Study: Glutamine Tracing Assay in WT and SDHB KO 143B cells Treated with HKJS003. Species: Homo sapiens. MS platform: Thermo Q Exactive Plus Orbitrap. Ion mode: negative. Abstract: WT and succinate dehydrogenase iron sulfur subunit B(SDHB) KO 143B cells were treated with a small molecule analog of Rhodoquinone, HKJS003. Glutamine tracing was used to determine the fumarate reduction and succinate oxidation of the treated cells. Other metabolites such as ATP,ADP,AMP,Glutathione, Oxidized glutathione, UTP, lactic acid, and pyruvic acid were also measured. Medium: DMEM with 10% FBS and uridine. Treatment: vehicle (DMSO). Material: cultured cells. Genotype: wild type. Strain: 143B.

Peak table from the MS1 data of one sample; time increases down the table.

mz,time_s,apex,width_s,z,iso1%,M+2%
151.050,281,4.4e5,10,-,-,-
104.024,281,4.3e5,7,-,-,-
193.072,281,3.8e5,7,-,-,-
230.105,281,3.7e5,3,-,-,-
151.062,281,3.6e5,9,-,-,-
177.041,281,3.6e5,9,-,-,-
162.030,281,3.5e5,9,-,-,-
176.082,281,3.4e5,10,-,-,-
241.084,281,3.4e5,7,-,-,-
227.105,281,3.3e5,3,-,-,-
176.057,281,3.2e5,9,-,-,-
79.029,281,3.2e5,6,-,-,-
132.039,281,3.2e5,7,-,-,-
97.003,281,2.9e5,9,-,-,-
185.046,281,2.9e5,11,-,-,-
118.004,281,2.9e5,9,-,-,-
76.987,281,2.8e5,7,-,-,-
201.089,281,2.8e5,9,-,-,-
180.077,281,2.7e5,9,-,-,-
109.003,281,2.7e5,4,-,-,-
119.035,281,2.6e5,9,-,-,-
149.082,281,2.6e5,9,-,-,-
94.040,281,2.6e5,9,-,-,-
187.073,281,2.5e5,9,-,-,-
144.019,281,2.4e5,7,-,-,-
123.030,281,2.3e5,9,-,-,-
266.116,281,2.2e5,3,-,-,-
253.084,281,2.2e5,3,-,-,-
212.057,281,2.2e5,7,-,-,-
282.111,281,2.1e5,3,-,-,-
84.019,281,2.0e5,9,-,-,-
174.041,281,1.9e5,7,-,-,-
168.041,281,1.9e5,7,-,-,-
187.081,281,1.8e5,9,-,-,-
121.003,281,1.7e5,11,-,-,-
190.036,281,1.7e5,9,-,-,-
178.073,281,1.7e5,9,-,-,-
167.045,281,1.7e5,9,-,-,-
207.088,281,1.6e5,13,-,-,-
139.014,281,1.5e5,16,-,-,-
137.071,281,1.5e5,29,-,-,-
231.100,281,1.4e5,9,-,-,-
93.045,281,1.4e5,11,-,-,-
164.057,281,1.4e5,6,-,-,-
244.120,281,1.4e5,3,-,-,-
254.105,281,1.3e5,9,-,-,-
271.095,281,1.3e5,11,-,-,-
125.071,281,1.3e5,9,-,-,-
226.084,281,1.2e5,9,-,-,-
242.068,281,1.2e5,9,-,-,-
241.121,281,1.2e5,7,-,-,-
229.073,281,1.2e5,3,-,-,-
312.122,281,1.0e5,4,-,-,-
245.079,281,9.9e4,4,-,-,-
227.093,281,9.8e4,9,-,-,-
254.116,281,9.3e4,9,-,-,-
221.068,281,9.2e4,9,-,-,-
252.090,281,8.8e4,7,-,-,-
241.072,281,8.8e4,6,-,-,-
260.079,281,8.5e4,4,-,-,-
283.131,281,8.4e4,4,-,-,-
224.058,281,8.2e4,4,-,-,-
181.072,281,8.2e4,6,-,-,-
248.115,281,7.9e4,4,-,-,-
233.104,281,7.6e4,6,-,-,-
228.052,281,7.6e4,4,-,-,-
233.068,281,7.5e4,7,-,-,-
260.115,281,7.5e4,9,-,-,-
287.126,281,7.3e4,4,-,-,-
225.078,281,7.1e4,4,-,-,-
111.044,284,8.7e4,19,-,-,-
186.157,284,7.9e4,6,-,-,-
155.070,285,1.2e5,57,-,-,-
182.963,285,8.6e4,17,-,-,-
80.010,285,8.3e4,7,-,-,-
162.959,285,7.0e4,6,-,-,-
130.050,287,3.4e5,21,-,-,-
191.075,287,9.5e4,13,-,-,-
235.073,287,1.9e5,19,-,-,-
166.017,288,3.2e5,19,-,-,-
462.174,288,3.1e5,10,1,23,-
144.066,288,1.0e5,17,-,-,-
213.149,288,7.3e4,26,-,-,-
117.019,290,2.8e5,6,-,-,-
197.058,290,9.6e4,9,-,-,-
145.086,290,8.8e4,19,-,-,-
194.056,290,7.1e4,6,-,-,-
146.045,291,2.5e5,19,-,-,-
556.242,291,1.4e5,16,-,-,-
140.034,291,1.3e5,30,-,-,-
196.072,291,9.3e4,6,-,-,-
151.039,291,9.2e4,14,-,-,-
207.012,291,8.2e4,16,-,-,-
164.078,291,7.9e4,6,-,-,-
219.007,291,7.3e4,17,-,-,-
159.102,291,6.9e4,14,-,-,-
430.124,292,1.4e5,10,-,-,-
204.064,292,1.3e5,17,-,-,-
289.068,293,1.9e5,13,-,-,-
434.142,293,1.1e5,13,1,16,-
495.118,293,1.0e5,11,1,28,-
569.255,294,4.1e5,16,1,31,-
117.019,294,3.6e5,4,-,-,-
133.991,294,3.4e5,30,-,-,-
583.270,294,2.4e5,15,1,33,-
351.133,294,1.6e5,13,-,-,-
180.066,294,1.2e5,11,-,-,-
152.034,294,1.2e5,20,-,-,-
265.044,295,3.1e5,19,-,-,-
487.132,295,2.3e5,11,-,-,-
71.013,295,1.1e5,17,-,-,-
165.068,295,1.0e5,6,-,-,-
82.953,295,7.1e4,6,-,-,-
555.239,297,4.7e5,18,-,-,-
99.044,297,1.3e5,29,-,-,-
305.037,297,1.1e5,24,-,-,-
116.071,297,7.8e4,11,-,-,-
136.990,298,2.8e5,30,-,-,-
541.223,298,1.8e5,18,-,-,-
170.996,298,1.4e5,26,-,-,-
164.065,300,1.7e5,19,-,-,-
164.057,300,9.4e4,9,-,-,-
311.050,300,8.1e4,19,-,-,-
138.030,301,4.7e5,16,-,-,-
115.014,301,4.2e5,19,-,-,-
100.998,301,4.1e5,13,-,-,-
104.024,301,3.4e5,19,-,-,-
110.043,301,3.3e5,39,-,-,-
98.035,301,3.0e5,64,-,-,-
137.046,301,2.8e5,13,-,-,-
109.003,301,2.7e5,17,-,-,-
76.987,301,2.6e5,14,-,-,-
118.004,301,2.4e5,13,-,-,-
84.019,301,2.2e5,23,-,-,-
73.016,301,1.6e5,19,-,-,-
154.061,301,1.5e5,9,-,-,-
121.003,301,1.5e5,16,-,-,-
85.003,301,1.4e5,10,-,-,-
124.014,301,1.4e5,17,-,-,-
160.070,301,1.4e5,39,-,-,-
92.013,301,1.4e5,16,-,-,-
93.045,301,1.4e5,24,-,-,-
220.084,301,1.2e5,11,-,-,-
168.077,301,1.2e5,17,-,-,-
186.041,301,1.2e5,7,-,-,-
182.056,301,1.1e5,13,-,-,-
169.086,301,1.1e5,30,-,-,-
93.027,301,1.1e5,13,-,-,-
139.014,301,1.1e5,17,-,-,-
119.048,301,1.0e5,17,-,-,-
186.067,301,9.1e4,10,-,-,-
211.134,301,9.0e4,9,-,-,-
170.072,301,8.9e4,6,-,-,-
156.041,301,8.9e4,6,-,-,-
194.057,301,8.9e4,9,-,-,-
139.061,301,8.9e4,11,-,-,-
152.082,301,8.9e4,9,-,-,-
123.038,301,8.3e4,11,-,-,-
216.052,301,8.3e4,7,-,-,-
103.998,301,7.9e4,13,-,-,-
149.071,301,7.9e4,13,-,-,-
122.071,302,2.0e5,16,-,-,-
106.036,302,1.5e5,6,-,-,-
123.067,302,1.5e5,13,-,-,-
132.029,302,1.4e5,10,-,-,-
106.048,302,1.4e5,20,-,-,-
215.068,302,1.1e5,11,-,-,-
167.045,302,1.1e5,7,-,-,-
217.084,302,1.1e5,20,-,-,-
112.014,302,7.9e4,10,-,-,-
126.055,304,1.5e5,73,-,-,-
113.023,304,1.3e5,20,-,-,-
264.101,305,1.9e5,3,-,-,-
189.089,305,1.3e5,46,-,-,-
214.109,305,1.2e5,24,-,-,-
229.073,305,1.2e5,4,-,-,-
192.088,305,1.2e5,13,-,-,-
188.082,305,1.0e5,10,-,-,-
180.041,305,1.0e5,17,-,-,-
151.070,305,1.0e5,13,-,-,-
136.039,305,9.0e4,34,-,-,-
233.068,305,7.1e4,10,-,-,-
180.989,307,8.5e4,9,-,-,-
92.033,308,3.3e5,6,-,-,-
72.992,308,2.0e5,70,-,-,-
83.032,308,8.3e4,7,-,-,-
249.049,308,7.2e4,20,-,-,-
116.927,310,5.0e5,49,-,-,-
91.039,310,2.7e5,19,-,-,-
99.008,310,1.1e5,22,-,-,-
97.028,310,1.0e5,23,-,-,-
245.079,310,9.5e4,25,-,-,-
80.010,310,8.9e4,13,-,-,-
107.060,310,7.4e4,6,-,-,-
189.057,311,2.0e5,10,-,-,-
137.940,311,1.1e5,6,-,-,-
127.039,311,1.0e5,9,-,-,-
226.092,311,8.9e4,7,-,-,-
241.072,311,7.6e4,4,-,-,-
88.996,312,4.9e5,13,-,-,-
288.986,312,2.2e5,14,-,-,-
162.959,312,1.9e5,11,-,-,-
90.029,312,1.3e5,6,-,-,-
131.070,312,1.2e5,9,-,-,-
151.039,312,1.1e5,11,-,-,-
145.086,312,1.0e5,11,-,-,-
133.065,312,9.7e4,11,-,-,-
187.048,314,1.8e5,6,-,-,-
159.102,314,1.0e5,14,-,-,-
292.141,314,9.2e4,17,-,-,-
205.073,315,4.3e5,13,-,-,-
239.105,315,3.6e5,14,1,18,-
243.100,315,3.6e5,7,-,-,-
199.073,315,3.5e5,27,-,-,-
255.100,315,3.5e5,9,-,-,-
229.084,315,2.9e5,6,-,-,-
241.084,315,2.9e5,16,-,-,-
226.073,315,2.9e5,4,-,-,-
227.105,315,2.6e5,12,-,-,-
269.116,315,2.4e5,14,-,-,-
227.068,315,2.4e5,3,-,-,-
212.057,315,2.3e5,13,-,-,-
149.035,315,2.2e5,9,-,-,-
230.068,315,2.1e5,13,-,-,-
240.089,315,2.1e5,16,-,-,-
94.040,315,1.8e5,39,-,-,-
197.058,315,1.8e5,7,-,-,-
106.043,315,1.7e5,9,-,-,-
180.041,315,1.7e5,9,-,-,-
207.088,315,1.7e5,16,-,-,-
246.100,315,1.6e5,13,-,-,-
282.111,315,1.5e5,20,-,-,-
270.111,315,1.5e5,3,-,-,-
95.060,315,1.5e5,64,-,-,-
276.101,315,1.3e5,6,-,-,-
284.127,315,1.3e5,4,-,-,-
174.030,315,1.3e5,7,-,-,-
268.096,315,1.2e5,16,-,-,-
220.084,315,1.2e5,3,-,-,-
242.068,315,1.2e5,14,-,-,-
257.079,315,1.2e5,7,-,-,-
194.057,315,1.0e5,11,-,-,-
254.116,315,1.0e5,16,-,-,-
291.112,315,1.0e5,4,-,-,-
145.059,315,9.3e4,7,-,-,-
290.117,315,9.3e4,6,-,-,-
265.085,315,9.1e4,6,-,-,-
256.095,315,9.0e4,6,-,-,-
280.132,315,8.9e4,10,-,-,-
231.108,315,8.7e4,4,-,-,-
229.092,315,8.5e4,4,-,-,-
221.068,315,8.5e4,9,-,-,-
279.100,315,8.3e4,7,-,-,-
245.116,315,8.0e4,19,-,-,-
307.143,315,8.0e4,4,-,-,-
298.106,315,7.9e4,4,-,-,-
250.094,315,7.6e4,4,-,-,-
323.138,315,7.4e4,7,-,-,-
262.095,315,7.4e4,4,-,-,-
292.096,315,7.3e4,4,-,-,-
262.085,315,7.1e4,7,-,-,-
269.979,315,7.1e4,13,-,-,-
293.127,315,7.0e4,9,-,-,-
224.058,315,7.0e4,6,-,-,-
322.143,315,6.9e4,4,-,-,-
286.106,315,6.8e4,4,-,-,-
221.012,317,3.0e5,6,-,-,-
270.976,317,2.7e5,14,-,-,-
199.133,317,1.5e5,63,-,-,-
192.077,317,1.1e5,7,-,-,-
71.013,318,3.0e5,24,-,-,-
115.020,318,2.4e5,14,-,-,-
146.045,318,2.3e5,13,-,-,-
192.997,318,1.5e5,16,-,-,-
136.942,318,1.2e5,20,-,-,-
80.010,318,1.1e5,20,-,-,-
117.020,320,4.6e5,10,-,-,-
103.039,320,3.2e5,56,-,-,-
218.068,320,2.6e5,27,-,-,-
119.035,320,2.0e5,7,-,-,-
127.075,320,1.5e5,141,-,-,-
123.038,320,1.4e5,6,-,-,-
121.003,320,1.3e5,11,-,-,-
119.048,320,1.3e5,13,-,-,-
134.054,320,1.3e5,29,-,-,-
124.014,320,1.2e5,6,-,-,-
122.054,320,1.2e5,7,-,-,-
231.089,320,1.1e5,26,-,-,-
228.053,320,1.1e5,4,-,-,-
99.008,320,1.0e5,13,-,-,-
149.071,320,9.3e4,6,-,-,-
124.059,320,9.3e4,13,-,-,-
237.099,320,7.4e4,4,-,-,-
265.121,320,7.8e4,26,-,-,-
162.030,321,3.3e5,33,-,-,-
147.055,321,1.9e5,27,-,-,-
149.082,321,1.7e5,13,-,-,-
226.084,321,1.3e5,16,-,-,-
113.060,321,1.3e5,129,-,-,-
152.001,321,1.2e5,10,-,-,-
176.065,321,9.5e4,6,-,-,-
127.039,321,9.3e4,6,-,-,-
260.115,321,8.3e4,10,-,-,-
228.100,321,7.7e4,7,-,-,-
130.094,323,1.7e5,44,-,-,-
215.064,323,1.5e5,16,-,-,-
136.039,323,1.1e5,23,-,-,-
313.931,323,9.2e4,20,-,-,-
117.019,324,4.3e5,4,-,-,-
100.998,324,3.8e5,10,-,-,-
76.987,324,2.3e5,14,-,-,-
109.003,324,1.9e5,33,-,-,-
129.018,324,1.2e5,14,-,-,-
296.127,324,1.1e5,10,-,-,-
190.050,324,1.1e5,11,-,-,-
162.959,324,1.1e5,14,-,-,-
129.030,324,9.7e4,14,-,-,-
178.081,324,8.9e4,6,-,-,-
188.077,324,8.8e4,7,-,-,-
221.104,324,8.5e4,16,-,-,-
269.080,324,7.3e4,6,-,-,-
235.953,325,1.7e5,16,-,-,-
173.118,325,8.5e4,7,-,-,-
219.077,327,2.6e5,16,-,-,-
172.142,327,1.5e5,166,-,-,-
283.164,327,8.3e4,17,-,-,-
133.065,328,9.3e4,11,-,-,-
186.157,328,7.5e4,7,-,-,-
279.233,328,7.1e4,4,-,-,-
139.014,330,1.4e5,17,-,-,-
106.043,330,1.3e5,7,-,-,-
151.039,330,8.4e4,14,-,-,-
125.071,330,8.4e4,9,-,-,-
213.149,330,8.3e4,11,-,-,-
287.090,331,1.1e5,19,-,-,-
130.050,331,1.1e5,9,-,-,-
211.134,331,8.4e4,10,-,-,-
140.071,331,7.7e4,11,-,-,-
223.090,333,2.1e5,19,-,-,-
246.076,333,1.4e5,15,-,-,-
97.028,333,9.7e4,7,-,-,-
110.975,333,7.9e4,6,-,-,-
117.020,334,3.9e5,9,-,-,-
189.041,334,1.5e5,11,-,-,-
152.082,334,1.2e5,9,-,-,-
137.940,334,9.2e4,7,-,-,-
139.061,334,9.2e4,10,-,-,-
309.072,334,8.7e4,14,-,-,-
176.093,334,7.2e4,9,-,-,-
129.031,335,1.7e5,6,-,-,-
131.060,335,1.1e5,11,-,-,-
123.067,335,1.0e5,14,-,-,-
196.023,335,8.9e4,10,-,-,-
85.003,335,8.2e4,6,-,-,-
536.271,335,7.3e4,14,-,-,-
217.083,337,2.3e5,21,-,-,-
223.097,337,8.1e4,16,-,-,-
106.044,338,1.9e5,9,-,-,-
308.015,338,1.9e5,19,-,-,-
149.082,338,1.9e5,16,-,-,-
214.109,338,1.6e5,21,-,-,-
149.071,338,1.4e5,16,-,-,-
151.070,338,1.3e5,21,-,-,-
182.056,338,1.2e5,17,-,-,-
111.044,338,1.1e5,72,-,-,-
294.111,338,1.1e5,17,-,-,-
279.100,338,9.2e4,4,-,-,-
120.032,338,8.8e4,6,-,-,-
125.054,338,8.8e4,6,-,-,-
251.069,338,8.6e4,4,-,-,-
261.111,338,7.6e4,4,-,-,-
156.030,340,4.0e5,19,-,-,-
129.031,340,3.0e5,7,-,-,-
150.016,340,1.9e5,14,-,-,-
219.026,340,1.8e5,19,-,-,-
285.074,340,1.6e5,11,-,-,-
132.041,340,1.5e5,16,-,-,-
130.091,340,1.1e5,9,-,-,-
302.001,340,9.6e4,19,-,-,-
381.133,340,8.5e4,10,-,-,-
291.088,341,1.4e5,11,-,-,-
126.904,341,1.2e5,14,-,-,-
287.126,341,1.1e5,14,-,-,-
173.118,341,9.3e4,14,-,-,-
117.020,343,4.4e5,6,-,-,-
199.073,343,2.8e5,23,-,-,-
176.056,343,2.6e5,21,-,-,-
144.019,343,2.1e5,36,-,-,-
168.041,343,1.4e5,24,-,-,-
180.041,343,1.3e5,23,-,-,-
99.044,343,1.1e5,50,-,-,-
140.071,343,1.0e5,19,-,-,-
171.030,343,8.3e4,6,-,-,-
235.134,343,7.1e4,7,-,-,-
267.074,343,8.9e4,16,-,-,-
129.031,344,2.6e5,7,-,-,-
130.081,344,1.3e5,13,-,-,-
220.084,344,1.3e5,6,-,-,-
130.093,344,1.1e5,9,-,-,-
213.013,344,1.1e5,11,-,-,-
